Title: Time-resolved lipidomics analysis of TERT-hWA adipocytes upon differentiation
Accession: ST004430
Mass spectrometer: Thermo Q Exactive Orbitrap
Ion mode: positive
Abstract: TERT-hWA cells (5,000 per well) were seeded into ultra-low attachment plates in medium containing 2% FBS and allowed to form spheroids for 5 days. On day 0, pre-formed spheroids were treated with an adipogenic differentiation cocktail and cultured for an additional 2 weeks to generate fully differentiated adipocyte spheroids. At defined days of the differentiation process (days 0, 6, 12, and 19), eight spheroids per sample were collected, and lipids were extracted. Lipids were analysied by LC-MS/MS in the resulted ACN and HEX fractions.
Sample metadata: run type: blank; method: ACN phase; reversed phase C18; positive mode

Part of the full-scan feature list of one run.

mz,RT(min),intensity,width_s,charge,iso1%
252.1599,0.19,9.9e3,16,-,-
329.3249,0.28,1.1e4,32,-,-
282.2286,0.37,1.3e4,24,-,-
632.8030,0.37,1.2e4,19,-,-
352.8245,0.41,1.0e4,11,-,-
275.1244,0.46,1.1e4,16,-,-
339.9045,0.46,1.1e4,13,-,-
672.5267,0.46,1.0e4,19,-,-
638.8154,0.50,1.2e4,29,-,-
538.1641,0.50,1.2e4,19,-,-
573.8493,0.50,1.2e4,24,-,-
780.8078,0.50,1.1e4,22,-,-
253.2159,0.54,1.2e4,19,-,-
342.8690,0.72,9.3e4,16,-,-
614.8192,0.77,1.3e5,13,-,-
252.1610,0.77,1.3e5,13,-,-
490.8702,0.77,1.3e5,16,-,-
422.8827,0.77,1.3e5,16,-,-
546.8320,0.77,1.2e5,13,-,-
682.8064,0.77,1.1e5,11,-,-
412.8537,0.77,9.2e4,19,-,-
558.8581,0.77,9.0e4,16,-,-
548.8293,0.77,7.2e4,11,-,-
425.2153,0.77,6.4e4,16,-,-
251.1264,0.81,1.3e5,13,-,-
372.2403,0.81,1.3e5,10,-,-
400.2707,0.81,1.3e5,37,-,-
504.3383,0.81,9.4e4,11,-,-
271.1158,0.81,7.8e4,13,-,-
422.2886,0.81,7.4e4,24,-,-
312.2179,0.86,1.3e5,16,-,-
309.1675,0.86,1.2e5,10,-,-
265.1415,0.86,1.2e5,10,-,-
296.1704,0.86,1.2e5,10,-,-
282.1550,0.86,1.2e5,10,-,-
255.1209,0.86,9.2e4,16,-,-
260.1497,0.86,8.7e4,27,-,-
276.1810,0.86,8.2e4,29,-,-
253.1429,0.86,8.1e4,32,-,-
272.1500,0.86,7.4e4,13,-,-
276.2172,0.86,6.3e4,27,-,-
311.1475,0.86,4.6e4,24,-,-
284.9616,0.90,1.3e5,21,-,-
293.1731,0.90,1.3e5,21,-,-
288.1810,0.90,1.2e5,24,-,-
313.1630,0.90,4.9e4,27,-,-
286.1653,0.90,4.6e4,19,-,-
337.1988,0.95,1.2e5,11,-,-
302.1967,0.95,1.1e5,34,-,-
290.1966,0.95,1.0e5,34,-,-
322.2592,0.99,1.3e5,21,-,-
400.3064,0.99,1.3e5,11,-,-
274.2017,0.99,1.2e5,34,-,-
294.2280,0.99,1.2e5,16,-,-
281.1748,0.99,1.1e5,48,-,-
284.2223,0.99,1.1e5,16,-,-
330.2280,0.99,1.1e5,24,-,-
335.2206,0.99,1.1e5,24,-,-
344.2436,0.99,9.4e4,24,-,-
374.2907,0.99,8.5e4,11,-,-
337.2357,0.99,8.5e4,18,-,-
304.2124,0.99,8.4e4,32,-,-
360.2749,0.99,8.1e4,13,-,-
297.2066,0.99,8.0e4,18,-,-
311.2218,0.99,7.9e4,16,-,-
316.2123,0.99,7.6e4,42,-,-
362.2174,0.99,7.5e4,32,-,-
318.2643,0.99,7.2e4,16,-,-
321.2048,0.99,7.1e4,16,-,-
307.1885,0.99,7.0e4,13,-,-
310.2377,0.99,6.7e4,13,-,-
263.1643,0.99,6.7e4,19,-,-
350.2179,0.99,6.3e4,29,-,-
287.1638,0.99,5.7e4,11,-,-
275.1630,0.99,5.7e4,19,-,-
374.2178,0.99,5.7e4,11,-,-
336.2383,0.99,5.0e4,27,-,-
348.2024,0.99,3.2e4,13,-,-
371.3271,1.03,1.3e5,8,-,-
256.1909,1.03,1.3e5,16,-,-
316.2851,1.03,1.3e5,8,-,-
304.1763,1.03,1.3e5,13,-,-
386.2541,1.03,1.3e5,21,-,-
356.2798,1.03,1.3e5,11,-,-
254.2482,1.03,1.3e5,8,-,-
257.2116,1.03,1.3e5,8,-,-
368.3165,1.03,1.2e5,8,-,-
270.2432,1.03,1.2e5,8,-,-
255.1958,1.03,1.2e5,19,-,-
299.1834,1.03,1.2e5,11,-,-
344.2799,1.03,1.2e5,11,-,-
372.2749,1.03,1.2e5,32,-,-
269.2112,1.03,1.2e5,29,-,-
279.1957,1.03,1.0e5,21,-,-
346.2592,1.03,1.0e5,13,-,-
285.2061,1.03,1.0e5,11,-,-
318.2278,1.03,9.6e4,40,-,-
305.2465,1.03,8.9e4,24,-,-
303.2317,1.03,8.5e4,13,-,-
368.2802,1.03,8.5e4,13,-,-
674.5066,1.03,8.1e4,11,-,-
416.2670,1.03,7.6e4,24,-,-
366.3009,1.03,7.6e4,8,-,-
370.2956,1.03,7.6e4,8,-,-
358.2601,1.03,7.3e4,29,-,-
293.2108,1.03,7.2e4,37,-,-
271.2272,1.03,7.1e4,16,-,-
354.2643,1.03,6.9e4,34,-,-
253.2163,1.03,6.6e4,42,-,-
382.2958,1.03,6.5e4,13,-,-
338.2325,1.03,6.5e4,21,-,-
360.2382,1.03,6.4e4,29,-,-
283.2270,1.03,6.2e4,37,-,-
324.2538,1.03,6.1e4,34,-,-
313.2370,1.03,5.8e4,11,-,-
338.2693,1.03,5.8e4,32,-,-
390.2855,1.03,5.8e4,16,-,-
362.2541,1.03,5.4e4,21,-,-
388.3062,1.03,5.2e4,27,-,-
277.2163,1.03,5.2e4,40,-,-
352.2488,1.03,4.8e4,34,-,-
390.2493,1.03,4.7e4,34,-,-
332.2070,1.08,8.0e4,21,-,-
308.7627,1.08,6.8e4,16,-,-
430.6975,1.08,5.8e4,32,-,-
266.1390,1.08,4.6e4,24,-,-
256.8211,1.12,1.0e5,32,-,-
316.7769,1.12,7.7e4,29,-,-
324.7353,1.12,7.4e4,24,-,-
454.7143,1.12,6.7e4,37,-,-
458.7084,1.12,6.7e4,29,-,-
372.7384,1.12,5.7e4,29,-,-
258.8182,1.12,5.2e4,34,-,-
384.6911,1.12,5.0e4,21,-,-
440.6530,1.12,4.6e4,16,-,-
426.6775,1.12,4.4e4,19,-,-
306.7657,1.12,4.0e4,19,-,-
310.7598,1.12,3.8e4,16,-,-
266.7766,1.12,3.0e4,21,-,-
456.7113,1.17,1.1e5,32,-,-
254.8240,1.17,8.2e4,32,-,-
312.7827,1.17,8.1e4,29,-,-
382.6940,1.17,6.9e4,24,-,-
514.6703,1.17,5.9e4,27,-,-
374.7355,1.17,5.0e4,24,-,-
516.6676,1.17,4.8e4,24,-,-
400.7492,1.17,4.5e4,34,-,-
572.6287,1.17,4.4e4,29,-,-
424.6803,1.17,4.3e4,19,-,-
574.6257,1.17,4.2e4,24,-,-
326.7323,1.17,4.1e4,19,-,-
442.6502,1.17,4.1e4,16,-,-
353.1946,1.17,4.0e4,21,-,-
342.7901,1.17,3.6e4,40,-,-
558.5673,1.17,3.3e4,16,-,-
368.8224,1.17,3.3e4,64,-,-
263.2009,1.17,3.2e4,34,-,-
484.6365,1.17,3.1e4,11,-,-
434.6917,1.17,3.0e4,24,-,-
348.7525,1.17,2.9e4,34,-,-
406.7112,1.17,2.8e4,29,-,-
402.7644,1.17,2.7e4,16,-,-
524.6258,1.17,2.7e4,16,-,-
370.1291,1.17,2.4e4,37,-,-
314.7798,1.21,1.3e5,29,-,-
338.7968,1.21,1.3e5,61,-,-
376.2698,1.21,1.2e5,21,-,-
398.7526,1.21,9.0e4,42,-,-
396.7556,1.21,7.6e4,37,-,-
263.0819,1.21,7.2e4,1239,-,-
257.1382,1.21,7.1e4,11,-,-
364.2335,1.21,6.0e4,21,-,-
432.6945,1.21,5.3e4,29,-,-
303.1957,1.21,4.3e4,11,-,-
408.7083,1.21,3.9e4,32,-,-
466.6671,1.21,3.4e4,34,-,-
264.7795,1.21,2.9e4,24,-,-
428.7005,1.21,2.8e4,24,-,-
400.7670,1.21,2.5e4,26,-,-
340.7937,1.25,1.2e5,61,-,-
315.1361,1.25,8.1e4,11,-,-
290.7937,1.25,4.5e4,45,-,-
329.2307,1.25,3.0e4,11,-,-
284.8311,1.25,2.4e4,19,-,-
285.1851,1.30,8.3e4,19,-,-
271.1696,1.30,7.7e4,16,-,-
251.1282,1.30,7.1e4,16,-,-
402.2857,1.30,6.5e4,16,-,-
257.0998,1.30,5.8e4,11,-,-
404.2650,1.30,3.3e4,29,-,-
352.2337,1.30,2.8e4,24,-,-
488.6565,1.30,2.4e4,16,-,-
328.2485,1.34,1.3e5,13,-,-
282.8351,1.34,1.2e5,77,-,-
344.1050,1.34,1.1e5,11,-,-
306.2642,1.34,5.9e4,11,-,-
368.2434,1.34,5.8e4,16,-,-
346.2956,1.34,5.2e4,40,-,-
328.2850,1.34,5.1e4,53,-,-
334.2380,1.34,4.4e4,24,-,-
